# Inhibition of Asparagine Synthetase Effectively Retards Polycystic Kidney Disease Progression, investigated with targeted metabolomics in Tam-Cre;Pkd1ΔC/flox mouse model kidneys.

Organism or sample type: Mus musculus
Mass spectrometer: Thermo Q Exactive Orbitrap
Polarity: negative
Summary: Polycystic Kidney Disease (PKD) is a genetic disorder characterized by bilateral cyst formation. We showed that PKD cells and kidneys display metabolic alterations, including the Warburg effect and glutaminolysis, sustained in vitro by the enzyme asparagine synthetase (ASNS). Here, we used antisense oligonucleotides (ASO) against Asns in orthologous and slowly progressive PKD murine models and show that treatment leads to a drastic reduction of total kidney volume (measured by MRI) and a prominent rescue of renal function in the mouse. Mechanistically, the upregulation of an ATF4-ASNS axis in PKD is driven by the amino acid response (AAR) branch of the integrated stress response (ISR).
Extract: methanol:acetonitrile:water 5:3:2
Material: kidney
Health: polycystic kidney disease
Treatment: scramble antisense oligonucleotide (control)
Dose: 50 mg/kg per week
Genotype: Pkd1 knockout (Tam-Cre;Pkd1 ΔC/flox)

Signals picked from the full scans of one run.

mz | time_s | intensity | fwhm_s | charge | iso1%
603.956 | 33 | 1.1e5 | 2 | - | -
614.143 | 33 | 1.1e5 | 2 | - | -
95.025 | 33 | 1.0e5 | 20 | - | -
168.911 | 33 | 9.5e4 | 2 | - | -
189.932 | 33 | 8.8e4 | 2 | - | -
166.975 | 33 | 8.2e4 | 3 | - | -
622.069 | 33 | 7.8e4 | 3 | - | -
554.136 | 33 | 7.5e4 | 2 | - | -
171.103 | 33 | 6.6e4 | 23 | - | -
254.982 | 33 | 6.2e5 | 3 | - | -
536.934 | 33 | 5.7e5 | 2 | 1 | 17
402.995 | 33 | 4.8e5 | 3 | - | -
168.981 | 33 | 4.0e5 | 2 | - | -
608.079 | 33 | 2.4e5 | 3 | - | -
261.073 | 33 | 2.4e5 | 4 | - | -
439.964 | 33 | 2.2e5 | 2 | - | -
358.571 | 33 | 1.7e5 | 2 | - | -
157.014 | 33 | 1.7e5 | 5 | - | -
443.872 | 33 | 1.6e5 | 2 | - | -
202.036 | 33 | 1.4e5 | 4 | - | -
535.037 | 33 | 1.4e5 | 1 | - | -
669.060 | 33 | 1.4e5 | 2 | - | -
386.033 | 33 | 1.3e5 | 3 | - | -
272.000 | 33 | 1.2e5 | 3 | - | -
554.123 | 33 | 1.1e5 | 3 | - | -
272.089 | 33 | 1.0e5 | 3 | - | -
536.084 | 33 | 9.6e4 | 3 | - | -
238.987 | 33 | 9.5e4 | 2 | - | -
116.949 | 33 | 9.3e4 | 3 | - | -
259.057 | 33 | 8.9e4 | 3 | - | -
709.112 | 34 | 7.6e5 | 2 | 1 | 28
196.923 | 34 | 6.2e5 | 2 | - | -
138.971 | 34 | 5.1e5 | 2 | - | -
629.135 | 34 | 3.9e5 | 3 | 1 | 25
348.814 | 34 | 3.4e5 | 2 | - | -
182.997 | 34 | 2.3e5 | 2 | - | -
350.810 | 34 | 2.1e5 | 2 | - | -
130.051 | 34 | 1.9e5 | 3 | - | -
97.960 | 34 | 1.9e5 | 2 | - | -
67.342 | 34 | 1.8e5 | 3 | - | -
196.885 | 34 | 1.7e5 | 2 | - | -
322.072 | 34 | 1.6e5 | 3 | - | -
282.020 | 34 | 1.6e5 | 2 | - | -
402.908 | 34 | 1.6e5 | 2 | - | -
391.033 | 34 | 1.5e5 | 1 | - | -
196.932 | 34 | 1.5e5 | 1 | - | -
353.899 | 34 | 1.5e5 | 2 | - | -
308.961 | 34 | 1.4e5 | 3 | - | -
93.021 | 34 | 1.4e5 | 19 | - | -
349.812 | 34 | 1.2e5 | 1 | - | -
217.035 | 34 | 1.1e5 | 3 | - | -
270.977 | 34 | 1.1e5 | 1 | - | -
318.957 | 34 | 1.0e5 | 3 | - | -
257.078 | 34 | 9.8e4 | 3 | - | -
379.996 | 34 | 9.5e4 | 2 | - | -
427.018 | 34 | 9.5e4 | 2 | - | -
244.997 | 34 | 9.5e4 | 3 | - | -
333.028 | 34 | 9.4e4 | 3 | - | -
254.991 | 34 | 8.8e4 | 2 | - | -
225.007 | 34 | 8.2e4 | 2 | - | -
686.913 | 34 | 7.9e4 | 2 | - | -
318.094 | 34 | 6.8e4 | 3 | - | -
142.051 | 34 | 6.2e5 | 3 | - | -
207.015 | 34 | 5.3e5 | 2 | - | -
184.986 | 34 | 3.5e5 | 3 | - | -
444.870 | 34 | 3.5e5 | 2 | - | -
303.035 | 34 | 3.1e5 | 3 | 2 | 32
189.495 | 34 | 3.0e5 | 2 | - | -
449.024 | 34 | 2.9e5 | 2 | - | -
240.018 | 34 | 2.7e5 | 2 | - | -
321.991 | 34 | 2.7e5 | 2 | - | -
345.991 | 34 | 2.5e5 | 2 | - | -
188.020 | 34 | 2.5e5 | 3 | - | -
204.051 | 34 | 2.5e5 | 3 | - | -
704.042 | 34 | 2.3e5 | 2 | - | -
310.969 | 34 | 2.0e5 | 3 | - | -
210.008 | 34 | 2.0e5 | 2 | - | -
275.089 | 34 | 1.7e5 | 3 | - | -
807.079 | 34 | 1.7e5 | 2 | - | -
663.015 | 34 | 1.5e5 | 1 | - | -
243.062 | 34 | 1.5e5 | 3 | - | -
195.927 | 34 | 1.4e5 | 1 | - | -
100.040 | 34 | 1.3e5 | 3 | - | -
130.999 | 34 | 1.3e5 | 3 | - | -
331.126 | 34 | 1.2e5 | 2 | - | -
121.030 | 34 | 1.2e5 | 7 | - | -
213.002 | 34 | 1.1e5 | 3 | - | -
79.957 | 34 | 1.0e5 | 5 | - | -
276.558 | 34 | 9.7e4 | 3 | - | -
321.013 | 34 | 8.6e4 | 2 | - | -
114.933 | 34 | 8.4e4 | 2 | - | -
213.007 | 34 | 8.1e4 | 2 | - | -
176.917 | 34 | 7.2e4 | 1 | - | -
149.009 | 34 | 7.1e4 | 4 | - | -
125.024 | 34 | 7.0e4 | 5 | - | -
607.078 | 34 | 8.0e5 | 3 | - | -
174.041 | 34 | 6.5e5 | 4 | - | -
210.029 | 34 | 5.8e5 | 3 | - | -
204.034 | 34 | 5.4e5 | 3 | - | -
252.018 | 34 | 4.1e5 | 3 | - | -
